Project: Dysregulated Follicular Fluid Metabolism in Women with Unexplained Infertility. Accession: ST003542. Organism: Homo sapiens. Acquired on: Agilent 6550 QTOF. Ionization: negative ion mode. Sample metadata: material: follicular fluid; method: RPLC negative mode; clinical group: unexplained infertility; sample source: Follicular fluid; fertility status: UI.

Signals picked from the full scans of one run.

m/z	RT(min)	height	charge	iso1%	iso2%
446.9898	8.20	3.6e3	-	-	-
408.9875	8.20	3.6e3	-	-	-
536.2855	8.20	2.6e3	-	-	-
499.2707	8.20	2.5e3	-	-	-
248.9886	8.20	2.5e3	-	-	-
644.1929	8.20	2.3e3	-	-	-
942.5533	8.20	2.2e3	-	-	-
646.1930	8.20	2.0e3	-	-	-
218.9839	8.20	2.0e3	-	-	-
288.9882	8.20	1.9e3	-	-	-
214.9897	8.20	1.8e3	-	-	-
732.4371	8.20	1.7e3	-	-	-
202.9891	8.20	1.6e3	-	-	-
222.9915	8.20	1.6e3	-	-	-
511.2593	8.20	1.6e3	-	-	-
943.5618	8.27	5.4e3	1	60	-
418.9875	8.27	5.4e3	-	-	-
537.0015	8.27	5.1e3	-	-	-
430.9867	8.27	5.0e3	-	-	-
569.0049	8.27	4.9e3	-	-	-
436.9906	8.27	4.5e3	-	-	-
500.9928	8.27	4.3e3	-	-	-
392.9845	8.27	4.3e3	-	-	-
454.9947	8.27	4.1e3	-	-	-
548.9987	8.27	4.0e3	-	-	-
998.5770	8.27	3.9e3	-	-	-
563.0012	8.27	3.9e3	-	-	-
551.0012	8.27	3.9e3	-	-	-
448.9932	8.27	3.8e3	-	-	-
518.9940	8.27	3.7e3	-	-	-
508.9936	8.27	3.6e3	-	-	-
552.9964	8.27	3.6e3	-	-	-
484.9905	8.27	3.6e3	-	-	-
366.9816	8.27	3.6e3	-	-	-
249.1798	8.27	3.4e3	-	-	-
428.9841	8.27	3.2e3	-	-	-
282.9769	8.27	2.8e3	-	-	-
230.9833	8.27	2.5e3	-	-	-
497.2887	8.27	2.5e3	-	-	-
890.5063	8.27	2.5e3	-	-	-
296.9898	8.27	2.5e3	-	-	-
246.9910	8.27	2.5e3	-	-	-
438.2548	8.27	2.2e3	-	-	-
270.9800	8.27	2.0e3	-	-	-
140.9914	8.27	1.6e3	-	-	-
190.9895	8.27	1.6e3	-	-	-
355.1926	8.27	1.5e3	-	-	-
210.9940	8.27	1.5e3	-	-	-
596.2631	8.32	5.5e3	-	-	-
528.9994	8.32	5.1e3	-	-	-
450.9900	8.32	5.0e3	-	-	-
534.2277	8.32	4.8e3	-	-	-
456.9896	8.32	4.6e3	-	-	-
472.9929	8.32	4.6e3	-	-	-
488.9905	8.32	4.6e3	-	-	-
482.9942	8.32	4.3e3	-	-	-
502.9932	8.32	4.2e3	-	-	-
468.9895	8.32	4.2e3	-	-	-
494.9958	8.32	4.1e3	-	-	-
442.9876	8.32	4.0e3	-	-	-
967.5630	8.32	4.0e3	1	67	-
547.0007	8.32	4.0e3	-	-	-
486.9990	8.32	3.9e3	-	-	-
424.9866	8.32	3.9e3	-	-	-
458.9898	8.32	3.9e3	-	-	-
514.9981	8.32	3.8e3	-	-	-
571.0012	8.32	3.7e3	-	-	-
444.9907	8.32	3.7e3	-	-	-
404.9874	8.32	3.6e3	-	-	-
520.9936	8.32	3.6e3	-	-	-
464.9923	8.32	3.6e3	-	-	-
575.0024	8.32	3.4e3	-	-	-
983.5721	8.32	3.3e3	1	67	-
606.2919	8.32	3.3e3	-	-	-
102.9532	8.32	3.3e3	-	-	-
621.0038	8.32	3.3e3	-	-	-
758.4518	8.32	3.2e3	-	-	-
607.0042	8.32	3.1e3	-	-	-
402.9868	8.32	3.1e3	-	-	-
252.9859	8.32	2.5e3	-	-	-
344.9910	8.32	2.3e3	-	-	-
574.2371	8.32	2.3e3	-	-	-
276.9865	8.32	2.3e3	-	-	-
170.9835	8.32	2.1e3	-	-	-
584.3461	8.32	2.0e3	-	-	-
236.9885	8.32	2.0e3	-	-	-
611.3666	8.32	2.0e3	-	-	-
250.9917	8.32	1.7e3	-	-	-
270.9851	8.32	1.6e3	-	-	-
238.9882	8.32	1.5e3	-	-	-
194.9839	8.32	1.5e3	-	-	-
554.9985	8.38	5.7e3	-	-	-
558.2266	8.38	4.9e3	-	-	-
587.0017	8.38	4.7e3	-	-	-
474.9916	8.38	4.5e3	-	-	-
462.9921	8.38	4.5e3	-	-	-
583.0056	8.38	4.4e3	-	-	-
597.0048	8.38	4.3e3	-	-	-
476.9940	8.38	4.1e3	-	-	-
556.9991	8.38	4.1e3	-	-	-
526.9957	8.38	4.1e3	-	-	-
510.9953	8.38	4.0e3	-	-	-
572.9980	8.38	4.0e3	-	-	-
538.9970	8.38	4.0e3	-	-	-
506.9927	8.38	4.0e3	-	-	-
478.9937	8.38	4.0e3	-	-	-
498.9955	8.38	3.9e3	-	-	-
580.9990	8.38	3.9e3	-	-	-
333.1104	8.38	3.9e3	-	-	-
496.9946	8.38	3.9e3	-	-	-
613.0041	8.38	3.8e3	-	-	-
888.4920	8.38	3.8e3	1	50	-
591.0031	8.38	3.8e3	-	-	-
492.9945	8.38	3.7e3	-	-	-
584.9990	8.38	3.7e3	-	-	-
561.0017	8.38	3.7e3	-	-	-
599.0019	8.38	3.6e3	-	-	-
629.0094	8.38	3.6e3	-	-	-
241.2109	8.38	3.4e3	-	-	-
639.0072	8.38	3.3e3	-	-	-
603.0017	8.38	3.2e3	-	-	-
981.5810	8.38	2.7e3	-	-	-
957.5787	8.38	2.6e3	-	-	-
790.4565	8.38	2.3e3	-	-	-
262.9904	8.38	2.0e3	-	-	-
230.9994	8.38	1.6e3	-	-	-
532.9960	8.44	4.4e3	-	-	-
530.9971	8.44	4.1e3	-	-	-
566.9992	8.44	4.0e3	-	-	-
589.0026	8.44	4.0e3	-	-	-
512.9978	8.44	4.0e3	-	-	-
636.2473	8.44	3.9e3	-	-	-
480.9945	8.44	3.8e3	-	-	-
540.9962	8.44	3.8e3	-	-	-
784.4683	8.44	3.8e3	-	-	-
410.9884	8.44	3.7e3	-	-	-
577.0035	8.44	3.6e3	-	-	-
611.0059	8.44	3.6e3	-	-	-
534.9973	8.44	3.6e3	-	-	-
460.9905	8.44	3.5e3	-	-	-
625.0079	8.44	3.2e3	-	-	-
646.2763	8.44	3.1e3	-	-	-
593.0035	8.44	3.1e3	-	-	-
617.0018	8.44	3.1e3	-	-	-
945.5762	8.44	2.9e3	-	-	-
635.0100	8.44	2.8e3	-	-	-
638.2479	8.44	2.7e3	-	-	-
257.2062	8.44	2.4e3	-	-	-
287.2162	8.44	2.2e3	-	-	-
234.9925	8.44	1.5e3	-	-	-
331.2188	8.50	5.2e3	-	-	-
601.0063	8.50	4.6e3	-	-	-
564.9999	8.50	4.5e3	-	-	-
632.3063	8.50	4.3e3	1	34	-
579.0040	8.50	4.2e3	-	-	-
619.0055	8.50	4.1e3	-	-	-
595.0046	8.50	3.9e3	-	-	-
325.2109	8.50	3.6e3	-	-	-
545.0016	8.50	3.6e3	-	-	-
559.0011	8.50	3.5e3	-	-	-
609.0073	8.50	3.4e3	-	-	-
623.0037	8.50	3.1e3	-	-	-
645.0071	8.50	3.1e3	-	-	-
665.0110	8.50	2.9e3	-	-	-
950.6274	8.50	2.3e3	-	-	-
711.0116	8.50	2.0e3	-	-	-
656.3057	8.50	1.9e3	-	-	-
475.2951	8.50	1.8e3	-	-	-
886.4777	8.50	1.6e3	-	-	-
816.4740	8.55	4.7e3	1	49	-
615.0043	8.55	4.1e3	-	-	-
343.2208	8.55	4.1e3	-	-	-
441.2528	8.55	3.9e3	-	-	-
651.0082	8.55	3.4e3	-	-	-
561.3212	8.55	3.4e3	-	-	-
542.9971	8.55	3.4e3	-	-	-
627.0078	8.55	3.2e3	-	-	-
641.0123	8.55	3.1e3	-	-	-
657.0084	8.55	2.9e3	-	-	-
635.0031	8.55	2.8e3	-	-	-
659.0095	8.55	2.8e3	-	-	-
653.0068	8.55	2.8e3	-	-	-
655.0141	8.55	2.5e3	-	-	-
685.0114	8.55	2.4e3	-	-	-
707.0160	8.55	2.3e3	-	-	-
585.3214	8.55	2.3e3	-	-	-
840.4745	8.55	2.2e3	-	-	-
703.0158	8.55	2.1e3	-	-	-
559.2988	8.55	2.0e3	-	-	-
407.2742	8.55	1.8e3	-	-	-
599.2817	8.55	1.5e3	-	-	-
492.3014	8.60	3.6e3	-	-	-
649.0058	8.60	3.4e3	-	-	-
760.4686	8.60	3.4e3	-	-	-
661.0106	8.60	3.2e3	-	-	-
643.0088	8.60	3.1e3	-	-	-
675.0119	8.60	2.7e3	-	-	-
671.0114	8.60	2.7e3	-	-	-
691.0130	8.60	2.5e3	-	-	-
699.0153	8.60	2.4e3	-	-	-
790.5475	8.60	2.3e3	-	-	-
689.0139	8.60	2.2e3	-	-	-
926.6332	8.60	2.2e3	-	-	-
411.2454	8.60	2.0e3	-	-	-
569.2656	8.60	1.9e3	-	-	-
600.2783	8.60	1.9e3	-	-	-
924.6159	8.60	1.8e3	-	-	-
936.5826	8.60	1.7e3	-	-	-
892.5209	8.60	1.6e3	-	-	-
313.2328	8.68	4.1e3	-	-	-
631.0066	8.68	3.6e3	-	-	-
633.0083	8.68	3.5e3	-	-	-
647.0089	8.68	3.3e3	-	-	-
667.0112	8.68	2.9e3	-	-	-
864.4914	8.68	2.9e3	1	54	-
673.0117	8.68	2.7e3	-	-	-
695.0144	8.68	2.5e3	-	-	-
336.2472	8.68	1.9e3	-	-	-
455.2743	8.68	1.7e3	-	-	-
353.1931	8.73	5.0e3	-	-	-
605.0015	8.73	3.7e3	-	-	-
816.5625	8.73	3.0e3	-	-	-
663.0070	8.73	2.9e3	-	-	-
357.2137	8.73	2.9e3	-	-	-
342.2590	8.73	2.8e3	-	-	-
257.2337	8.73	1.6e3	-	-	-
840.5620	8.73	1.6e3	-	-	-
503.2886	8.78	5.2e3	-	-	-
333.2146	8.78	2.5e3	-	-	-
275.1637	8.78	1.8e3	-	-	-
443.3086	8.78	1.5e3	-	-	-
766.5493	8.85	5.2e3	1	50	-
225.2179	8.85	2.8e3	-	-	-
277.2116	8.91	4.5e3	-	-	-
792.5642	8.91	4.4e3	1	48	-
637.0047	8.91	3.5e3	-	-	-
312.2493	8.91	3.1e3	-	-	-
480.9872	8.91	3.1e3	-	-	-
449.2766	8.91	1.4e3	-	-	-
641.0042	8.97	2.6e3	-	-	-
368.2754	8.97	1.7e3	-	-	-
389.2419	8.97	1.4e3	-	-	-
629.0041	9.04	2.6e3	-	-	-
908.6256	9.04	1.9e3	-	-	-
570.3341	9.04	1.3e3	-	-	-
931.6032	9.10	3.6e3	1	51	-
338.2638	9.10	3.4e3	-	-	-
386.2318	9.10	3.2e3	-	-	-
359.2292	9.16	5.3e3	-	-	-
818.5798	9.16	5.2e3	1	44	-
774.5544	9.16	4.4e3	1	55	-
371.2532	9.16	4.0e3	-	-	-
438.2893	9.16	3.7e3	-	-	-
285.2380	9.16	3.3e3	-	-	-
798.5538	9.16	2.8e3	1	62	-
410.2324	9.16	2.7e3	-	-	-
711.0160	9.16	2.5e3	-	-	-
534.9425	9.16	2.1e3	-	-	-
735.0193	9.16	1.9e3	-	-	-
224.0635	9.16	1.7e3	-	-	-
477.3142	9.16	1.6e3	-	-	-
936.6570	9.22	3.3e3	-	-	-
687.0091	9.22	2.7e3	-	-	-
643.2794	9.22	2.5e3	-	-	-
739.0167	9.22	2.0e3	-	-	-
218.9872	9.22	1.7e3	-	-	-
822.5450	9.29	4.4e3	1	50	-
497.2875	9.29	4.4e3	-	-	-
794.5795	9.29	3.3e3	-	-	-
733.0153	9.29	2.8e3	-	-	-
655.0034	9.29	2.8e3	-	-	-
681.0103	9.29	2.6e3	-	-	-
957.6191	9.29	2.5e3	-	-	-
378.2929	9.29	2.5e3	-	-	-
999.6228	9.29	2.4e3	-	-	-
352.2794	9.29	2.4e3	-	-	-
625.0020	9.29	2.3e3	-	-	-
729.0152	9.29	2.3e3	-	-	-
743.0170	9.29	2.0e3	-	-	-
769.0168	9.29	1.8e3	-	-	-
421.2205	9.34	5.8e3	-	-	-
832.5063	9.34	4.6e3	-	-	-
409.2898	9.34	3.8e3	-	-	-
669.0081	9.34	3.3e3	-	-	-
679.0116	9.34	3.0e3	-	-	-
683.0115	9.34	3.0e3	-	-	-
701.0118	9.34	2.8e3	-	-	-
269.2433	9.34	2.7e3	-	-	-
693.0138	9.34	2.4e3	-	-	-
500.9982	9.34	2.4e3	-	-	-
713.0123	9.34	2.4e3	-	-	-
388.2782	9.34	2.4e3	-	-	-
709.0162	9.34	2.3e3	-	-	-
727.0163	9.34	2.3e3	-	-	-
705.0143	9.34	2.2e3	-	-	-
463.0005	9.34	2.2e3	-	-	-
725.0169	9.34	2.2e3	-	-	-
765.0194	9.34	2.2e3	-	-	-
721.0141	9.34	2.1e3	-	-	-
699.0051	9.34	2.1e3	-	-	-
717.0138	9.34	2.1e3	-	-	-
737.0186	9.34	2.0e3	-	-	-
442.9949	9.34	2.0e3	-	-	-
846.5217	9.41	4.9e3	1	55	-
550.3461	9.41	3.8e3	-	-	-
624.2962	9.41	3.6e3	-	-	-
450.2933	9.41	3.3e3	-	-	-
362.2332	9.41	3.2e3	-	-	-
634.3261	9.41	3.1e3	-	-	-
820.5922	9.41	3.0e3	-	-	-
423.3038	9.41	2.9e3	-	-	-
363.2039	9.41	2.9e3	-	-	-
645.2940	9.41	2.8e3	-	-	-
715.0158	9.41	2.7e3	-	-	-
776.5693	9.41	2.6e3	-	-	-
723.0197	9.41	2.2e3	-	-	-
741.0192	9.41	2.2e3	-	-	-
272.9922	9.41	2.1e3	-	-	-
757.0213	9.41	1.9e3	-	-	-
759.0228	9.41	1.9e3	-	-	-
773.0238	9.41	1.8e3	-	-	-
479.3300	9.46	5.8e3	-	-	-
393.2939	9.46	5.5e3	-	-	-
112.9828	9.46	5.2e3	-	-	-
584.3260	9.46	5.2e3	-	-	-
385.3259	9.46	4.9e3	-	-	-
435.3066	9.46	4.5e3	-	-	-
425.3225	9.46	4.0e3	-	-	-
614.2678	9.46	3.9e3	-	-	-
490.3254	9.46	3.9e3	-	-	-
335.2301	9.46	3.8e3	-	-	-
102.9539	9.46	3.6e3	-	-	-
505.3454	9.46	3.3e3	-	-	-
441.2673	9.46	3.0e3	-	-	-
316.9783	9.46	2.5e3	-	-	-
583.0030	9.46	2.5e3	-	-	-
719.0128	9.46	2.4e3	-	-	-
697.0131	9.46	2.4e3	-	-	-
731.0091	9.46	2.4e3	-	-	-
553.0001	9.46	2.2e3	-	-	-
338.9930	9.46	2.2e3	-	-	-
745.0131	9.46	2.1e3	-	-	-
435.2482	9.46	2.1e3	-	-	-
753.0216	9.46	1.8e3	-	-	-
777.0194	9.46	1.8e3	-	-	-
410.9943	9.46	1.8e3	-	-	-
447.3071	9.51	5.1e3	-	-	-
442.0825	9.51	5.0e3	-	-	-
367.2548	9.51	4.8e3	-	-	-
444.0804	9.51	3.8e3	-	-	-
538.2624	9.51	3.8e3	-	-	-
361.2439	9.51	3.7e3	-	-	-
365.2191	9.51	3.2e3	-	-	-
438.9938	9.51	2.4e3	-	-	-
475.2553	9.51	2.3e3	-	-	-
328.9893	9.51	1.9e3	-	-	-
763.0185	9.51	1.8e3	-	-	-
388.2476	9.58	4.7e3	-	-	-
381.2743	9.58	3.9e3	-	-	-
381.2261	9.58	3.8e3	-	-	-
485.2921	9.58	2.9e3	-	-	-
667.3064	9.64	3.4e3	-	-	-
804.6012	9.64	3.3e3	-	-	-
691.3894	9.64	3.1e3	-	-	-
425.2529	9.64	2.4e3	-	-	-
751.0151	9.64	2.3e3	-	-	-
420.9962	9.64	1.9e3	-	-	-
419.3102	9.70	5.8e3	-	-	-
491.2785	9.70	4.6e3	-	-	-
402.2948	9.70	4.3e3	-	-	-
351.2836	9.70	4.1e3	-	-	-
252.9887	9.70	1.9e3	-	-	-
987.6681	9.78	4.7e3	1	66	-
409.2308	9.78	4.4e3	-	-	-
369.3264	9.78	4.0e3	-	-	-
473.3310	9.78	3.5e3	-	-	-
407.3101	9.78	3.0e3	-	-	-
507.3596	9.84	5.1e3	-	-	-
962.7184	9.84	2.8e3	-	-	-
892.5240	9.84	2.6e3	-	-	-
687.2533	9.90	5.2e3	-	-	-
395.2555	9.90	4.1e3	-	-	-
880.6330	9.90	4.0e3	-	-	-
459.2422	9.90	2.4e3	-	-	-
715.0081	9.90	2.2e3	-	-	-
383.3443	9.96	5.4e3	-	-	-
964.7435	9.96	5.3e3	-	-	-
382.3267	9.96	5.2e3	-	-	-
553.4021	9.96	5.2e3	-	-	-
555.4165	9.96	4.2e3	-	-	-
435.2450	9.96	3.9e3	-	-	-
676.2558	9.96	3.8e3	-	-	-
497.3741	9.96	3.6e3	-	-	-
353.2084	9.96	3.4e3	-	-	-
914.5790	9.96	3.3e3	-	-	-
503.3424	9.96	3.1e3	-	-	-
551.3856	9.96	3.0e3	-	-	-
240.9894	9.96	2.7e3	-	-	-
435.2050	10.01	5.7e3	-	-	-
455.3249	10.01	4.8e3	-	-	-
